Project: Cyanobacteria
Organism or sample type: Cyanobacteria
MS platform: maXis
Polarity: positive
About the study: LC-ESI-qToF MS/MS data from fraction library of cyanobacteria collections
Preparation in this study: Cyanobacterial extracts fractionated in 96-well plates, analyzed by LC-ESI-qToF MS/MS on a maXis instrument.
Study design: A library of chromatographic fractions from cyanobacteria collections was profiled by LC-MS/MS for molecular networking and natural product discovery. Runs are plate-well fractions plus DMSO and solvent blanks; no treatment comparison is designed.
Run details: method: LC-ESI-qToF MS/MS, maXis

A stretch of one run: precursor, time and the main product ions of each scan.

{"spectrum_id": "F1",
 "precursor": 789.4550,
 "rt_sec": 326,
 "ions": [[292.1860, 10], [406.2559, 100], [407.2592, 22], [408.2663, 8]]}

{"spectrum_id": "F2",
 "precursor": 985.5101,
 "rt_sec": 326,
 "ions": [[267.1718, 51], [281.1855, 100], [504.2734, 72], [519.2761, 43], [519.7803, 37], [536.3036, 37], [688.3966, 67], [872.5096, 43], [969.6073, 60], [970.6002, 59], [971.5848, 49], [980.5583, 43], [981.5643, 43], [983.5812, 38]]}

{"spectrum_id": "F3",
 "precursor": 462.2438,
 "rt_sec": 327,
 "ions": [[154.0869, 10], [164.0333, 16], [193.1598, 7], [194.0788, 62], [250.1000, 6], [252.1189, 12], [308.1488, 25], [309.1531, 8], [326.1614, 9], [330.2044, 100], [331.2061, 17], [348.2152, 21], [349.2186, 6], [444.2737, 14]]}

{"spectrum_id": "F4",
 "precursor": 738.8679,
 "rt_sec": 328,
 "ions": [[374.1911, 4], [453.7432, 4], [484.2501, 4], [519.2841, 100], [519.7842, 70], [520.2848, 25], [520.7838, 11], [521.2791, 5], [521.7750, 8], [522.2925, 5]]}

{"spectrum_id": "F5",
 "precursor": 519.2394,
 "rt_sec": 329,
 "ions": [[97.0642, 43], [100.1154, 44], [154.0868, 56], [164.1070, 49], [166.1226, 43], [249.0989, 43], [349.1895, 42], [377.1993, 43], [388.1996, 45], [453.7333, 58], [454.2344, 61], [454.7401, 52], [511.2986, 100], [512.7903, 50]]}

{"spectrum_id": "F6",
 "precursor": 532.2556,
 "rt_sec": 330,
 "ions": [[134.0969, 100], [161.0576, 25], [162.0585, 21], [180.1018, 22], [244.1336, 48], [262.1396, 54], [365.1973, 20], [376.2129, 38], [377.2118, 29], [419.2506, 39], [504.3151, 23], [512.2950, 33], [512.7875, 38], [529.2748, 24]]}

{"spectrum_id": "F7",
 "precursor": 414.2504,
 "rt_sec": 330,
 "ions": [[111.0819, 8], [128.9575, 8], [144.0993, 9], [179.0483, 9], [188.0927, 32], [226.1077, 8], [230.1463, 8], [231.1404, 9], [324.2858, 9], [352.2802, 20], [353.2797, 12], [396.2734, 100], [396.3893, 8], [397.2760, 20]]}

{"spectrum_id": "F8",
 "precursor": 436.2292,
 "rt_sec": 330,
 "ions": [[116.0685, 12], [123.1171, 15], [151.1501, 10], [154.0847, 11], [154.9775, 9], [193.1730, 11], [199.0937, 9], [228.1288, 16], [364.2349, 10], [387.8835, 10], [403.3074, 11], [422.2912, 100], [433.2584, 10], [434.2816, 34]]}

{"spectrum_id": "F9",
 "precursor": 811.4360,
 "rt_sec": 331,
 "ions": [[298.9206, 7], [314.1686, 59], [315.1737, 11], [339.1670, 7], [362.9044, 7], [406.2715, 14], [428.2372, 100], [429.2411, 16], [456.7423, 8], [462.2934, 8], [466.1960, 7], [554.2868, 8], [600.2481, 7], [626.2107, 7]]}

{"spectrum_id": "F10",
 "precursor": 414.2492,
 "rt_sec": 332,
 "ions": [[118.0836, 10], [140.0728, 10], [142.0909, 9], [157.0477, 9], [188.0944, 37], [189.0977, 9], [250.2619, 9], [282.1433, 9], [324.2576, 15], [352.2845, 20], [371.1644, 11], [384.2679, 22], [396.2735, 100], [397.2797, 32]]}

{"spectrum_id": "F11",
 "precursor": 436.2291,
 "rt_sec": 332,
 "ions": [[109.1015, 24], [154.0232, 10], [176.0661, 11], [179.1897, 13], [194.0816, 10], [221.0804, 11], [228.1259, 16], [258.1090, 9], [356.1899, 11], [364.2429, 13], [374.2661, 10], [418.2592, 13], [422.2897, 100], [434.2878, 34]]}

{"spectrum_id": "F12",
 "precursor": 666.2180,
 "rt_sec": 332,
 "ions": [[178.0888, 22], [198.0706, 26], [295.1259, 58], [321.1406, 26], [339.1514, 100], [373.9870, 22], [376.1871, 22], [394.2299, 22], [405.1880, 23], [422.1894, 61], [438.1797, 42], [519.2924, 22], [565.2441, 24], [664.2925, 22]]}

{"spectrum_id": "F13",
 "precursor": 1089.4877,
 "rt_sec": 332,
 "ions": [[428.2420, 7], [519.2969, 8], [554.2803, 34], [555.2810, 25], [556.3223, 7], [620.3306, 7], [833.4989, 8], [978.5928, 13], [1021.5874, 100], [1021.7391, 11], [1022.5967, 31], [1023.6107, 11], [1039.5560, 11], [1044.6016, 10]]}

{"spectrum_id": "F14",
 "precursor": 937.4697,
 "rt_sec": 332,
 "ions": [[117.1579, 4], [156.1072, 4], [190.0914, 5], [281.1838, 6], [406.2533, 20], [428.2368, 4], [468.1899, 5], [483.3365, 5], [554.2836, 100], [555.2891, 26], [556.2950, 5], [666.2767, 7], [676.7960, 5], [899.5547, 5]]}

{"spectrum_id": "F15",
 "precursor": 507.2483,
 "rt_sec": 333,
 "ions": [[164.1047, 33], [227.1387, 24], [244.1307, 23], [281.1829, 25], [291.1778, 18], [326.1627, 17], [341.2238, 34], [415.7616, 23], [428.2328, 33], [436.7812, 46], [437.2767, 22], [504.2806, 100], [504.7762, 65], [505.2772, 57]]}

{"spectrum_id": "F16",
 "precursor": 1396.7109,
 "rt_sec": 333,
 "ions": [[923.4984, 8], [977.5699, 7], [979.5942, 8], [991.3838, 9], [991.5828, 100], [991.8035, 10], [992.5837, 37], [993.5879, 15], [993.6904, 7], [993.9852, 8], [995.5853, 7], [1010.6326, 7], [1017.5828, 7], [1393.7614, 7]]}

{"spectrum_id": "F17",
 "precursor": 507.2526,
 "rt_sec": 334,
 "ions": [[171.1134, 13], [227.1367, 16], [281.1863, 10], [341.2320, 13], [341.7289, 8], [384.2522, 9], [422.2619, 10], [436.7787, 24], [437.2793, 13], [496.2977, 9], [497.7749, 10], [504.2781, 100], [504.7809, 86], [505.2731, 71]]}

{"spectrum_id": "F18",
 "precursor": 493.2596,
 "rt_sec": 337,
 "ions": [[134.0923, 44], [164.1057, 52], [212.1124, 31], [281.1825, 39], [317.6637, 37], [348.1700, 45], [374.6916, 40], [383.2179, 100], [388.2226, 37], [397.7522, 70], [415.7567, 34], [482.2831, 36], [490.2866, 89], [490.7920, 61]]}

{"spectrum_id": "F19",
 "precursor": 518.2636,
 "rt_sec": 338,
 "ions": [[316.1902, 54], [341.1966, 48], [422.7632, 47], [423.2576, 43], [423.3075, 34], [449.2717, 35], [461.7607, 44], [462.2696, 37], [497.2783, 56], [511.7695, 39], [512.2571, 36], [515.2742, 74], [515.7860, 100], [516.2761, 37]]}

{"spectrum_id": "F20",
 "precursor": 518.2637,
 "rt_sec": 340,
 "ions": [[164.1048, 52], [266.7555, 30], [274.1474, 49], [316.1896, 31], [422.7596, 100], [423.2644, 46], [448.2613, 29], [461.7605, 67], [462.2605, 40], [497.2898, 54], [511.7493, 37], [515.2890, 76], [515.7824, 37], [516.2780, 30]]}

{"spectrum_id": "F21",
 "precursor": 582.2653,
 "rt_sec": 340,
 "ions": [[250.1040, 35], [258.1469, 38], [267.2204, 39], [315.1469, 37], [349.1740, 100], [369.1866, 33], [385.1686, 32], [408.1662, 49], [441.1495, 31], [463.2534, 43], [469.2313, 62], [497.2839, 31], [504.2635, 32], [526.8126, 35]]}

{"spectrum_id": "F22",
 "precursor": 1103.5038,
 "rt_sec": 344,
 "ions": [[186.0478, 12], [244.1456, 30], [299.1995, 12], [638.3173, 11], [766.4337, 13], [991.5792, 12], [1035.6067, 100], [1036.6039, 49], [1037.6119, 30], [1057.5679, 17], [1057.6570, 17], [1058.5870, 18], [1060.5956, 16], [1061.5033, 13]]}

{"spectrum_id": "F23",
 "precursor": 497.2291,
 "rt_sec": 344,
 "ions": [[100.1124, 53], [326.6702, 36], [327.1907, 35], [330.1691, 40], [334.6805, 38], [340.6814, 41], [374.2174, 36], [383.2147, 98], [383.7213, 100], [405.1852, 48], [432.7643, 44], [485.2375, 48], [490.2763, 69], [490.7750, 44]]}

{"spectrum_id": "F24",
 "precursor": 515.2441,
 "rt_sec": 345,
 "ions": [[149.0854, 44], [164.1105, 48], [227.1410, 71], [365.1440, 50], [398.2225, 65], [422.7676, 93], [423.2846, 55], [490.2816, 61], [490.7773, 72], [507.3231, 67], [512.2755, 92], [512.7746, 50], [513.2753, 100], [513.3406, 47]]}

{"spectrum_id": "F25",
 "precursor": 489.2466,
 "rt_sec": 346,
 "ions": [[134.0967, 100], [163.1038, 43], [199.1501, 41], [300.1427, 63], [335.2072, 58], [390.1991, 48], [394.7436, 56], [404.2289, 60], [408.7415, 55], [409.2515, 61], [422.2684, 60], [432.7469, 62], [475.3001, 62], [478.8025, 67]]}

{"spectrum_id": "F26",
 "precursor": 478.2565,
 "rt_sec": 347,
 "ions": [[100.1125, 23], [134.0958, 62], [143.1201, 36], [171.1129, 100], [185.1290, 25], [213.1234, 29], [281.1879, 33], [285.1808, 19], [332.1956, 27], [393.2479, 35], [393.7439, 19], [397.7545, 54], [398.2498, 23], [407.7611, 33]]}

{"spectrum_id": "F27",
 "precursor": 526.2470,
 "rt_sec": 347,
 "ions": [[274.1470, 64], [357.1683, 79], [386.2050, 91], [388.1864, 65], [397.2086, 79], [402.7448, 66], [404.7236, 63], [454.7401, 62], [491.2461, 61], [517.2769, 64], [518.3095, 96], [518.8144, 100], [519.3056, 73], [519.8104, 71]]}

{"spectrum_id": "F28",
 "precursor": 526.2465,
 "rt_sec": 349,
 "ions": [[154.0897, 30], [274.1417, 24], [385.7120, 25], [398.2227, 29], [419.2034, 24], [449.7622, 26], [453.7303, 37], [454.7420, 28], [504.7512, 25], [518.3071, 100], [518.8101, 52], [519.2905, 47], [519.8026, 34], [520.2930, 27]]}

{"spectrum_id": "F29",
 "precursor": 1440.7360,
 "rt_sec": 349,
 "ions": [[491.2809, 10], [773.8636, 8], [965.5735, 8], [966.4639, 8], [977.5753, 19], [978.5791, 11], [1035.6085, 100], [1035.9491, 8], [1036.2030, 8], [1036.6141, 73], [1037.6171, 33], [1037.9713, 8], [1038.6056, 12], [1041.7052, 8]]}

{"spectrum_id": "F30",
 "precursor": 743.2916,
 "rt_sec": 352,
 "ions": [[172.0303, 44], [317.0150, 37], [359.1608, 60], [360.1660, 33], [376.9360, 34], [377.1725, 45], [406.2538, 100], [526.2910, 78], [526.7939, 56], [581.1878, 34], [629.3059, 37], [661.3398, 36], [677.2996, 35], [725.3311, 37]]}

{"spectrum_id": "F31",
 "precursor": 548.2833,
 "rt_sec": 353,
 "ions": [[249.1202, 46], [250.1187, 10], [250.1400, 13], [267.1345, 16], [321.1776, 42], [322.1869, 22], [349.1745, 100], [350.1770, 28], [365.1614, 16], [421.2295, 37], [422.2262, 11], [455.7101, 11], [476.2710, 24], [477.2876, 11]]}

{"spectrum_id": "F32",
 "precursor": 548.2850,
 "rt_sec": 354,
 "ions": [[210.1474, 6], [239.1365, 8], [249.1223, 24], [250.1010, 7], [250.1440, 9], [294.1861, 7], [321.1787, 31], [322.1810, 7], [339.1883, 8], [349.1738, 100], [350.1777, 11], [365.1675, 9], [421.2337, 28], [494.2358, 6]]}

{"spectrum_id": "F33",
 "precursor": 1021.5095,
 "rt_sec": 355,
 "ions": [[263.1380, 82], [300.2398, 63], [334.1786, 64], [408.2976, 61], [468.1617, 61], [497.3005, 81], [497.7717, 65], [526.7986, 63], [526.8364, 64], [527.2798, 65], [757.3878, 62], [1016.6342, 72], [1017.6311, 100], [1018.6267, 66]]}

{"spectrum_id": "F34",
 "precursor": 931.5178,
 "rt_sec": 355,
 "ions": [[406.2509, 7], [497.2702, 4], [548.3297, 100], [549.3329, 36], [550.3308, 11], [928.5872, 10]]}

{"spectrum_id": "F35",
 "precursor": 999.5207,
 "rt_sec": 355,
 "ions": [[281.1896, 10], [497.2692, 37], [497.3381, 7], [497.7721, 24], [498.2740, 11], [498.7765, 7], [520.3100, 7], [526.2906, 100], [526.7911, 44], [527.2950, 23], [527.7832, 6], [554.3577, 7], [702.4139, 7], [997.5354, 8]]}

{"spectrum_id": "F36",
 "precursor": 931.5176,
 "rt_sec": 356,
 "ions": [[349.1666, 5], [406.2556, 7], [548.3284, 100], [549.3356, 43], [550.3379, 12]]}

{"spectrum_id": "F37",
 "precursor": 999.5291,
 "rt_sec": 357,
 "ions": [[267.1703, 12], [281.1854, 6], [282.1892, 9], [384.2489, 9], [497.2689, 61], [497.7706, 29], [498.2688, 15], [518.3059, 8], [519.2951, 10], [526.2910, 100], [526.7966, 48], [527.2948, 17], [527.7907, 7], [996.5536, 6]]}

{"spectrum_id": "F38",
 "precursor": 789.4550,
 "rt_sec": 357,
 "ions": [[306.2055, 5], [406.2565, 100], [407.2605, 21], [408.2612, 5], [526.2863, 11], [526.7880, 5], [527.2930, 4]]}

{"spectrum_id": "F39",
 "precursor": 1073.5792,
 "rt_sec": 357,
 "ions": [[377.2019, 4], [548.3288, 100], [548.7731, 6], [549.3309, 41], [550.3318, 11], [711.3117, 4], [1005.6050, 7], [1006.5963, 6], [1006.6428, 5], [1010.5024, 5], [1057.5889, 5], [1069.5524, 5]]}

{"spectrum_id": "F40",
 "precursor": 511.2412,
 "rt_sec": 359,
 "ions": [[143.1162, 16], [164.1100, 35], [165.1075, 15], [165.1656, 15], [227.1375, 20], [281.1844, 17], [302.1629, 25], [341.2381, 16], [437.2757, 38], [494.3108, 100], [495.3116, 26], [507.8214, 21], [508.3098, 21], [508.8121, 20]]}

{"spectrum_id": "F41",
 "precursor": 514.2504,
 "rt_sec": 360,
 "ions": [[123.0825, 13], [164.1073, 12], [165.1614, 18], [302.1618, 13], [362.6961, 12], [371.1794, 13], [422.7568, 18], [464.6981, 13], [494.3115, 100], [495.3172, 59], [496.3152, 21], [511.2947, 42], [511.7889, 21], [512.2869, 27]]}

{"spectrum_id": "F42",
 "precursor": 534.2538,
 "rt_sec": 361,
 "ions": [[194.0772, 34], [308.1462, 57], [309.1491, 36], [324.1406, 48], [330.2007, 100], [348.2126, 50], [380.1677, 29], [381.1726, 27], [406.2519, 36], [428.2349, 28], [444.2701, 49], [462.2829, 56], [500.7628, 28], [516.2917, 37]]}

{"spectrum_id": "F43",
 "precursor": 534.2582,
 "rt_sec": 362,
 "ions": [[194.0779, 52], [308.1459, 100], [309.1491, 33], [324.1410, 36], [330.2041, 82], [331.2096, 21], [348.2157, 17], [380.1672, 72], [392.1603, 21], [444.2697, 31], [462.2788, 59], [463.2820, 32], [516.2904, 24], [531.3103, 22]]}

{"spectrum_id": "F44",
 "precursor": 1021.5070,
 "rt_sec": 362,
 "ions": [[87.1027, 50], [282.1945, 45], [355.0604, 54], [390.2484, 47], [404.0551, 41], [419.2360, 47], [428.2623, 46], [494.3121, 72], [514.3394, 52], [519.3015, 46], [519.8047, 43], [526.2824, 100], [585.7337, 41], [654.2134, 41]]}

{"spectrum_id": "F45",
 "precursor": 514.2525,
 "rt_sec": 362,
 "ions": [[164.1046, 4], [165.1637, 12], [193.1588, 6], [302.1618, 9], [303.1584, 5], [494.3108, 100], [495.3119, 47], [496.3152, 10], [511.2852, 16], [511.7827, 8], [512.2915, 5]]}

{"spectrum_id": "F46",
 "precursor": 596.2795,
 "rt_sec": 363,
 "ions": [[196.1310, 19], [250.1113, 22], [263.1359, 35], [363.1886, 100], [364.1904, 26], [383.1918, 63], [401.2021, 22], [483.2454, 28], [526.2737, 18], [529.2980, 19], [550.2654, 19], [568.2766, 21], [568.3281, 30], [594.3102, 19]]}

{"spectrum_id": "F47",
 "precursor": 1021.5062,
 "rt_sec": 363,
 "ions": [[166.0851, 39], [263.1323, 38], [267.1819, 81], [390.2227, 42], [494.3054, 100], [495.3226, 59], [519.2969, 40], [526.2867, 42], [527.7822, 39], [597.3583, 39], [651.3622, 41], [655.3441, 60], [781.3761, 38], [971.4191, 44]]}

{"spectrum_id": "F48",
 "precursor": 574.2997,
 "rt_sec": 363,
 "ions": [[132.1081, 21], [186.1502, 51], [187.1549, 21], [196.1313, 46], [214.1440, 100], [215.1460, 23], [232.1581, 18], [234.1494, 17], [332.2161, 16], [362.2010, 39], [447.2822, 19], [448.2877, 18], [461.2738, 16], [546.3511, 15]]}

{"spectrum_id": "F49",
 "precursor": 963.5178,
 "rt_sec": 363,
 "ions": [[390.2560, 5], [596.3289, 100], [597.3342, 46], [598.3444, 12]]}

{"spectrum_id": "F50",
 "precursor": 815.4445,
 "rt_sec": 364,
 "ions": [[243.1280, 59], [394.2260, 66], [398.7103, 68], [402.0144, 62], [403.2280, 61], [406.7112, 66], [450.2793, 63], [526.2990, 100], [526.7971, 78], [596.3259, 93], [684.1760, 61], [699.0824, 75], [711.2972, 78], [796.2450, 61]]}

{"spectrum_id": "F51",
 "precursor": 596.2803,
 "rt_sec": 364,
 "ions": [[196.1341, 23], [250.1036, 8], [263.1374, 24], [363.1891, 100], [364.1933, 16], [379.1831, 7], [383.1927, 38], [384.1975, 15], [401.2053, 28], [483.2434, 27], [484.2603, 7], [550.2645, 8], [568.2822, 8], [568.3378, 12]]}

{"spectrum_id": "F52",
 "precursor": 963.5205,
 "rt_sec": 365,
 "ions": [[363.1867, 4], [596.3299, 100], [597.3312, 51], [598.3364, 11]]}

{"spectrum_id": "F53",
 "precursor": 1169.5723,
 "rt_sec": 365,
 "ions": [[574.3438, 4], [596.3295, 100], [597.3320, 49], [598.3374, 13], [599.3340, 9]]}

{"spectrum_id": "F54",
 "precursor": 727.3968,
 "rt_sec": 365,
 "ions": [[170.0856, 75], [349.9916, 68], [361.2565, 71], [365.1977, 71], [390.2553, 100], [396.1917, 75], [510.2509, 69], [511.7682, 80], [579.2709, 83], [597.3312, 90], [610.2533, 69], [639.9322, 73], [680.2656, 69], [711.4457, 81]]}

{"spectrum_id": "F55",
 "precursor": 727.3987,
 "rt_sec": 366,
 "ions": [[135.1044, 42], [168.9767, 45], [185.0829, 34], [342.1266, 40], [356.9090, 35], [390.2650, 47], [393.0335, 36], [418.8734, 51], [440.0849, 45], [492.2381, 52], [517.2083, 41], [585.5505, 39], [596.3298, 100], [641.4323, 37]]}

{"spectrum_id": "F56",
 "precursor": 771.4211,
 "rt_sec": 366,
 "ions": [[293.2311, 24], [363.1965, 23], [390.2642, 41], [391.2724, 30], [406.2531, 36], [511.7978, 26], [533.3082, 25], [548.1911, 24], [573.2812, 26], [596.3336, 43], [622.4272, 49], [665.4563, 23], [768.4869, 100], [769.4999, 32]]}

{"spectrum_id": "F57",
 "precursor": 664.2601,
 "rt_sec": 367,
 "ions": [[244.1308, 17], [284.1316, 12], [315.1401, 10], [357.2078, 10], [383.1982, 16], [390.2753, 11], [483.2507, 14], [596.3294, 100], [597.3336, 52], [598.3428, 16], [605.0492, 10], [610.5082, 10], [618.3160, 12], [643.3989, 10]]}

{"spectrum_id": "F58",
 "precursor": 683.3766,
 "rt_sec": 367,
 "ions": [[236.0451, 35], [278.0177, 41], [292.9076, 42], [314.1696, 37], [332.9523, 36], [374.1944, 35], [389.0442, 42], [421.1240, 40], [486.1086, 42], [490.2538, 38], [520.2715, 36], [583.2227, 35], [596.3224, 100], [635.4451, 37]]}

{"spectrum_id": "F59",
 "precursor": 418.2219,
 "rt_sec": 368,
 "ions": [[144.1065, 56], [166.1310, 62], [166.1643, 57], [169.0827, 52], [227.2099, 67], [267.9170, 59], [271.1604, 58], [287.1442, 56], [291.0818, 55], [304.1855, 100], [305.2033, 62], [366.1635, 52], [376.7347, 56], [406.7387, 58]]}

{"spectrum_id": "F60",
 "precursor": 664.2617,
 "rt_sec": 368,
 "ions": [[123.9397, 11], [326.9028, 10], [363.1772, 15], [384.2011, 12], [390.2522, 13], [455.2552, 11], [476.2686, 14], [484.2591, 14], [514.2804, 10], [596.3298, 100], [597.3381, 27], [598.3383, 18], [600.4673, 10], [618.3090, 10]]}
